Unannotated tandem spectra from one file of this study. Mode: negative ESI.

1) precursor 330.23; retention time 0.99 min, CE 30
mz:
303.54,303.52,303.54,149.94,209.23,209.23,303.54,91.93,167.29,296.43,55.91,140.78,298.61,306.88,196.16,67.02,110.95,215.64,246.51,202.54,60.71,66.13
Relative:
100,78,70,70,47,44,44,43,43,42,42,41,40,40,40,39,39,38,38,37,37,37

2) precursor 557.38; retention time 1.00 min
mz:
557.38
Relative:
100

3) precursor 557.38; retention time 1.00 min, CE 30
mz:
61.99,70.84,303.53,67.16,303.54,71.00,280.49,74.02,65.49,269.48,296.59,86.00,183.18,77.49,88.79,109.51,60.52,70.99,79.80,110.54,59.59,236.83
Relative:
100,93,88,87,84,83,83,82,82,80,80,80,79,78,77,77,76,76,75,74,74,74

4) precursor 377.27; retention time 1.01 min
mz:
308.22,374.25,134.89,354.23,358.26,144.92,277.18,372.24,291.20,360.28,293.18,356.24,377.27,309.23,330.23,136.89,305.22,344.20,375.26,173.93,371.22,239.13
Relative:
100,75,59,55,50,46,43,42,31,29,27,22,19,19,19,18,17,15,14,13,13,12

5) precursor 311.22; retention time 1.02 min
mz:
308.22,309.23,311.22
Relative:
100,20,9

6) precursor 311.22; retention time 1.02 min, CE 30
mz:
311.22,293.21,311.17,303.53,303.52,183.01,303.54,71.05,63.68,62.49,52.69,68.86,81.59,68.16,223.43,79.36,278.08,59.01,306.28,68.17,257.55,68.25
Relative:
100,92,86,79,55,33,19,19,18,17,16,16,16,16,16,16,16,16,16,16,15,15

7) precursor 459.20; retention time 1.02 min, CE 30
mz:
303.54,303.53,303.52,131.23,163.26,252.25,409.40,67.99,346.59,107.78,107.78,264.24,102.72,317.17,182.96,378.60,85.16,209.98,129.73,85.96,240.92,73.90
Relative:
100,64,46,29,27,25,25,25,25,25,24,24,24,24,24,24,23,23,23,23,23,23

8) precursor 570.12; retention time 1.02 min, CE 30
mz:
99.92,303.53,124.65,95.47,144.80,122.63,51.88,535.01,275.31,403.40,59.46,246.18,62.57,58.48,412.42,341.09,456.26,202.63,267.25,69.46,142.02,117.63
Relative:
100,25,19,18,16,16,16,16,16,16,16,16,15,15,15,15,15,15,15,15,15,15

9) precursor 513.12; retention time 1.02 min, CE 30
mz:
115.92,303.53,303.54,116.93,364.16,427.73,196.45,378.24,66.53,248.73,303.52,73.55,95.47,335.23,226.94,55.13,233.16,83.67,453.33,118.17,60.59,198.88
Relative:
100,28,28,26,19,17,16,16,16,16,16,16,16,15,15,15,15,15,14,14,14,14

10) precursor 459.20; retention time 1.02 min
mz:
134.89,277.18,144.92,291.20,293.18,136.89,305.22,459.20,239.13,319.23,173.93,195.14,308.22,193.93,341.24,149.94,278.19,135.89,342.85
Relative:
100,82,81,55,51,34,33,29,23,18,17,16,15,15,14,13,12,11,11

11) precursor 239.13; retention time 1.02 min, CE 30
mz:
195.14,154.06,167.14,238.84,228.03,68.01,82.81,115.92,63.25,58.07,95.47,60.06,104.01,153.60,141.11,58.71,53.20,126.11,177.07,84.93,67.36,183.37
Relative:
100,30,19,19,11,10,10,10,10,10,10,9,9,9,9,9,9,9,9,9,8,8

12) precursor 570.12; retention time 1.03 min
mz:
134.89,277.18,144.92,291.20,483.23,293.18,136.89,305.22,459.20,570.12,513.12,239.13,319.23,499.20,511.26,173.93,193.93,484.23,195.14,308.22,149.94,341.24
Relative:
100,73,72,50,44,42,32,29,27,24,24,21,18,18,16,15,15,15,14,13,12,12

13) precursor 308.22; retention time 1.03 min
mz:
308.22
Relative:
100

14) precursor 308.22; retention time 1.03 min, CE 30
mz:
308.22,290.21,291.20,179.14,58.03,165.13,303.52,211.17,303.53,123.04,84.04,303.53,303.54,167.11,247.21,183.14,181.12,209.23,197.15,193.16,303.54,63.92
Relative:
100,54,20,19,15,12,9,8,7,7,7,6,6,6,6,6,5,4,4,4,4,4

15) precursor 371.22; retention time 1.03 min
mz:
371.22
Relative:
100

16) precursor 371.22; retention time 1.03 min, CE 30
mz:
61.99,303.53,303.54,303.53,209.23,303.54,209.23,209.23,54.26,163.26,66.33,204.35,63.35,51.22,63.71,321.51,61.41,50.80,165.06,300.82
Relative:
100,19,12,12,6,5,5,5,4,4,4,4,4,4,4,4,4,4,4,4

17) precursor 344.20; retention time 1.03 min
mz:
344.20
Relative:
100

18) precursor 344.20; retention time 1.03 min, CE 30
mz:
303.52,303.53,303.54,303.53,303.54,209.23,303.54,209.23,65.69,140.76,66.30,65.32,85.79,209.23,209.23,66.48,161.99,95.46,50.66,63.19,81.45,209.22
Relative:
100,95,94,87,75,65,63,54,43,42,41,40,38,38,38,37,37,37,37,36,36,32

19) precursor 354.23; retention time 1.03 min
mz:
354.23
Relative:
100

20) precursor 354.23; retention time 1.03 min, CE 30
mz:
308.22,290.21,303.53,303.53,303.53,303.54,303.52,209.23,303.52,68.60,303.54,63.48,209.23,68.98,118.21,55.64,58.92,66.06,65.44,303.54,162.18,209.23
Relative:
100,95,83,80,56,44,43,35,35,34,29,29,28,28,26,26,26,25,25,25,24,24

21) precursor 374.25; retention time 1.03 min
mz:
374.25
Relative:
100

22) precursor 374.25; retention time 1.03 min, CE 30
mz:
303.53,303.53,303.54,303.53,209.23,209.23,139.77,61.02,65.92,63.45,68.62,303.52,65.88,270.51,209.23,84.37,303.54,71.89,156.10,71.34,63.39,209.23
Relative:
100,96,93,66,45,44,32,32,32,32,31,31,30,30,30,30,29,29,29,29,29,29

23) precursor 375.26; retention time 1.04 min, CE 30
mz:
303.54,303.52,303.54,324.48,141.08,192.00,53.01,344.20,51.74,225.42,209.23,139.14,350.36,76.64,122.63,68.75,150.27,346.52,240.90,352.82,81.04,154.25
Relative:
100,64,44,39,37,37,34,34,34,34,34,34,34,33,33,33,33,33,33,33,33,33

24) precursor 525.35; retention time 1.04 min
mz:
308.22,354.23,374.25,358.26,344.20,371.22,277.18,309.23,372.24,376.27,291.20,355.23,364.23,390.25,375.26,360.28,346.20,483.23,305.22,356.24,293.18,290.21
Relative:
100,67,62,32,31,26,24,20,18,16,15,14,14,13,13,11,11,10,10,9,8,8

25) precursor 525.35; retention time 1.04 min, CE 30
mz:
51.14,303.53,95.47,161.47,76.43,399.31,66.08,303.53,113.27,185.04,334.03,246.42,257.86,418.85,159.54,106.19,118.69,134.56,55.30,423.90,203.75,257.47
Relative:
100,97,94,90,86,85,84,84,83,83,82,80,79,78,78,77,77,77,77,76,76,76

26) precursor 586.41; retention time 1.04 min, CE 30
mz:
303.53,61.99,277.18,209.23,306.91,193.33,303.53,71.67,71.13,59.02,85.15,165.05,368.28,79.46,553.86,71.26,277.39,66.14,54.67,79.96,73.94,494.11
Relative:
100,89,74,39,25,24,24,23,22,22,21,20,20,20,20,20,20,20,19,19,19,19

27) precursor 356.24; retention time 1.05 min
mz:
308.22,354.23,344.20,277.18,309.23,291.20,346.20,305.22,356.24,293.18,290.21,132.87,348.23,311.22,345.20,134.86,319.23,310.24,170.83,298.24,326.23
Relative:
100,69,35,26,20,17,11,10,9,9,8,8,7,7,7,6,6,5,5,5,5

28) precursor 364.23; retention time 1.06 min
mz:
364.23
Relative:
100

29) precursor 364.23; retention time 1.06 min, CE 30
mz:
303.53,303.52,303.53,209.23,303.54,303.54,65.81,65.69,107.78,65.85,71.20,63.22,123.73,88.57,71.15,71.00,65.63,71.34,71.01,276.93,99.13,254.14
Relative:
100,95,90,86,84,79,45,44,43,42,40,40,40,39,38,38,38,38,38,38,36,35

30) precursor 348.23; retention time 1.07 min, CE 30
mz:
303.53,303.52,209.23,209.23,303.54,68.43,95.47,70.93,60.95,65.73,95.47,118.87,65.77,94.44,52.70,68.98,58.36,68.13,62.15,63.19,308.76,93.31
Relative:
100,39,37,27,25,25,25,24,22,22,22,22,21,21,21,21,21,20,20,20,20,20

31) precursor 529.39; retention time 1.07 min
mz:
308.22,374.25,354.23,358.26,344.20,277.18,371.22,309.23,291.20,372.24,375.26,364.23,355.23,390.25,483.23,376.27,346.20,132.87,359.26,305.22,356.24,348.23
Relative:
100,76,68,46,32,26,26,19,17,16,15,15,14,12,12,11,11,10,10,9,9,8

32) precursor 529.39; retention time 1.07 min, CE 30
mz:
303.54,61.99,303.53,61.31,77.26,401.57,71.08,65.61,171.50,427.50,52.25,65.58,74.69,153.12,135.40,74.06,50.73,249.32,65.72,108.13,77.98,353.12
Relative:
100,52,48,39,39,36,34,34,34,34,33,33,33,32,32,32,32,31,31,31,31,31

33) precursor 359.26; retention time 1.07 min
mz:
358.26,359.26
Relative:
100,21

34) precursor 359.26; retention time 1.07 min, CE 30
mz:
153.04,191.59,85.15,192.82,122.62,68.88,60.22,88.26,189.16,106.28,66.81,122.46,80.82,180.58,66.14,129.82,133.81,123.54,111.13,110.59,83.99,221.15
Relative:
100,100,96,94,94,93,90,90,88,86,86,85,85,80,80,79,79,79,78,77,75,74

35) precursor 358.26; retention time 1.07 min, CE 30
mz:
303.54,303.53,303.53,303.53,303.53,303.52,303.54,209.23,209.23,209.23,56.70,56.68,70.98,68.58,63.31,71.12,282.44,66.78,211.92,71.30,56.44,94.97
Relative:
100,93,90,89,78,44,36,35,33,33,33,33,31,30,29,29,28,28,28,28,27,27

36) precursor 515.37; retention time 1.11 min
mz:
358.26,277.18,173.93,170.83,374.25,515.37,291.20,134.89,372.01,308.22,356.24,483.23,309.17,168.84,225.90,144.92,132.87,172.83,354.23,305.22,235.93,215.87
Relative:
100,78,67,64,57,56,55,54,45,45,43,43,42,42,42,41,39,37,35,34,32,32

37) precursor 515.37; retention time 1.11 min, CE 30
mz:
303.53,303.54,95.48,63.82,209.22,198.72,95.46,326.03,268.81,138.21,391.35,118.84,289.12,71.57,365.69,130.82,188.15,274.12,200.57,97.17,402.10,277.72
Relative:
100,95,71,65,65,63,63,62,60,60,59,58,58,58,57,57,57,57,56,56,55,55

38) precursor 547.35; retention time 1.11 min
mz:
374.25,308.22,354.23,358.26,344.20,277.18,371.22,291.20,364.23,375.26,309.23,372.24,483.23,355.23,356.24,359.26,132.87,346.20,134.86,305.22,390.25,348.23
Relative:
100,99,75,69,35,34,34,24,21,20,19,16,16,15,15,15,14,12,12,12,12,11

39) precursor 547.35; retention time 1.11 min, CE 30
mz:
303.52,303.54,209.23,53.65,186.64,147.27,107.77,65.58,71.08,454.64,100.12,104.89,100.07,150.92,52.61,117.45,68.34,139.84
Relative:
100,77,68,42,42,39,39,37,37,36,35,34,34,32,31,31,29,29

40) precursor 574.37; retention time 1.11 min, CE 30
mz:
61.99,303.53,303.53,303.53,163.26,205.21,209.23,376.25,71.69,63.53,66.18,236.18,191.60,144.85,481.19,52.99,235.71,77.27,248.16,500.37,381.64,303.36
Relative:
100,13,8,7,7,7,6,6,6,6,6,6,6,6,6,6,6,6,6,6,6,6

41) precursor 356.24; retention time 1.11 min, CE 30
mz:
303.54,303.53,303.54,303.53,303.53,107.78,66.49,58.09,107.77,168.97,68.97,60.28,65.04,85.88,119.24,151.51,186.54,218.72,68.40,133.41,311.30,64.04
Relative:
100,70,70,56,48,45,40,38,38,38,37,36,35,35,35,35,35,35,35,35,34,34

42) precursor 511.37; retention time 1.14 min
mz:
374.25,308.22,358.26,354.23,277.18,344.20,371.22,291.20,356.24,483.23,364.23,375.26,132.87,309.23,372.24,305.22,134.86,359.26,170.83,511.37,390.25,355.23
Relative:
100,91,68,64,45,36,33,31,23,21,21,20,18,17,17,17,15,13,13,13,12,12

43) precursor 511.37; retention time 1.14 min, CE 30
mz:
303.53,269.45,71.26,316.59,71.66,76.43,447.14,347.89,126.38,71.18,89.09,54.63,85.16,182.70,222.81,95.49,105.92,61.25,144.54,66.09,159.38,384.63
Relative:
100,81,78,78,69,68,67,66,66,65,65,65,63,63,63,62,62,62,61,60,59,58

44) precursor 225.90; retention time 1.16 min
mz:
173.93,170.83,134.89,144.92,168.84,172.83,225.90,215.87,132.87,190.93
Relative:
100,97,91,66,61,57,54,47,47,41

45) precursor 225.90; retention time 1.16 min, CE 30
mz:
141.91,122.89,123.90,209.23,136.91,87.92,115.96,107.76,92.92,66.37,112.30,51.49,95.46,134.75,95.47,78.96,163.26,69.01,176.65,67.07,107.95,56.92
Relative:
100,55,39,39,33,31,30,29,29,27,27,27,27,27,27,26,26,26,26,26,26,26

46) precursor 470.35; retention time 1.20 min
mz:
277.18,358.26,291.20,374.25,308.22,305.22,354.23,132.87,356.24,134.86,170.83,371.22,344.20,372.24,319.23,342.26,309.21,470.35,348.23,293.18,312.25,359.26
Relative:
100,95,70,69,59,38,36,34,33,30,27,25,24,24,23,22,21,19,19,19,18,18

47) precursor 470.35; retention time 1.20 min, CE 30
mz:
111.08,173.08,303.54,303.53,71.28,352.36,435.88,86.60,52.59,68.39,439.39,185.51,303.52,65.74,245.48,347.41,68.31,68.97,66.17,155.09,54.28,66.18
Relative:
100,71,39,29,20,20,19,18,18,18,18,18,18,18,17,17,17,17,17,17,17,17

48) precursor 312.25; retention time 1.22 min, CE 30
mz:
312.25,303.54,303.52,303.54,209.23,74.06,55.12,76.80,60.78,71.11,141.23,89.32,63.18,95.46,71.01,233.12,286.12,242.58,65.73,65.58,144.26,97.12
Relative:
100,51,48,33,25,18,18,18,18,18,17,17,17,16,16,16,16,16,15,15,15,15

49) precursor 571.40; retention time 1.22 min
mz:
358.26,277.18,291.20,374.25,483.23,308.22,305.22,348.23,132.87,170.83,134.86,359.26,319.23,309.21,354.23,342.26,356.24,372.24,571.40,168.84,473.20,312.25
Relative:
100,88,63,40,39,35,33,28,26,26,23,22,22,21,20,20,20,18,18,17,17,16

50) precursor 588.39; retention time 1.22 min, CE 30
mz:
61.99,303.53,303.54,303.52,303.54,209.23,209.23,122.63,68.56,209.22,494.68,101.00,115.65,63.13,71.83,64.30,71.36,177.13,194.86,134.19,257.57,171.16
Relative:
100,17,16,9,9,9,6,6,6,6,5,5,5,5,5,5,5,5,5,5,5,5

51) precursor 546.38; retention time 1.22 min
mz:
546.38
Relative:
100

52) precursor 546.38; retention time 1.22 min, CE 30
mz:
61.99,303.54,303.53,303.54,69.12,287.62,122.63,85.16,530.29,542.68,271.59,66.73,395.69,56.37,50.59,71.95
Relative:
100,7,5,5,5,5,5,4,4,4,4,4,4,4,4,4

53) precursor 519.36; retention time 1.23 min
mz:
519.36
Relative:
100

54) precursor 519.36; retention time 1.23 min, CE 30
mz:
303.54,228.46,338.47,53.05,362.57,176.21,186.11,445.19,303.53,99.63,429.34,250.46,122.63,64.65,226.43,71.85,484.60,57.13,513.93,78.31,206.34,200.37
Relative:
100,99,94,90,90,89,88,88,88,88,87,86,85,83,83,83,82,82,81,81,81,81

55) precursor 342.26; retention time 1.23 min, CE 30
mz:
303.52,303.54,65.64,303.54,209.23,58.69,71.13,71.07,71.31,189.62,71.14,84.48,319.60,77.32,71.14,71.11,142.99,296.78,167.58,116.15,74.29,170.86
Relative:
100,85,78,76,58,56,56,56,54,53,52,51,51,51,50,50,49,48,48,47,47,47

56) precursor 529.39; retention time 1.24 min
mz:
529.39
Relative:
100

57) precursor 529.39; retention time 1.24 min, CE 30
mz:
303.53,303.53,303.53,209.23,107.77,303.53,66.43,107.77,303.54,214.09,107.78,61.69,447.54,63.93,71.99,69.24,191.60,57.39,97.73,187.62,212.12,112.84
Relative:
100,74,52,47,38,37,37,36,36,36,35,34,34,33,33,33,32,32,32,32,31,31

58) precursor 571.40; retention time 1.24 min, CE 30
mz:
303.53,303.52,303.54,209.23,76.42,122.62,71.04,68.27,68.97,571.21,63.08,318.48,390.63,370.61,65.61,58.53,275.87,54.67,68.15,440.70,65.61,259.38
Relative:
100,85,49,42,34,29,28,27,27,26,26,26,26,26,26,25,25,25,25,25,24,24

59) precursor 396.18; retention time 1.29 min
mz:
358.26,359.26,348.23,277.18,134.89,144.92,291.20,305.22,325.18,350.23
Relative:
100,21,15,14,12,11,10,6,5,4

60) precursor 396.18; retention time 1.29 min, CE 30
mz:
115.92,303.52,303.53,303.54,116.93,267.01,209.23,209.23,257.90,101.10,137.58,359.70,63.55,56.53,95.50,113.57,308.56,238.55,360.86,67.99,226.62,257.88
Relative:
100,32,21,21,15,14,14,13,13,12,12,12,12,11,11,11,11,11,11,11,11,10

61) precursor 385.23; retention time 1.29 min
mz:
358.26,359.26,348.23,277.18,134.89,144.92,291.20,305.22,350.23,325.18
Relative:
100,22,15,13,12,11,9,5,5,4

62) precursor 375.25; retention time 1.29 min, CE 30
mz:
303.54,303.53,61.99,303.54,375.20,128.63,246.53,129.96,107.78,60.45,163.94,123.53,68.47,236.02,71.29,111.45,275.90,152.60,73.64,140.77,165.59,55.15
Relative:
100,75,74,64,46,25,24,24,22,21,21,21,21,21,20,20,20,20,20,20,20,20

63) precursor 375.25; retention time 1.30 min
mz:
358.26,348.23,277.18,359.26,291.20,350.23,305.22,349.23,325.18,319.23,375.25,309.21
Relative:
100,36,23,21,16,11,9,7,7,6,4,4
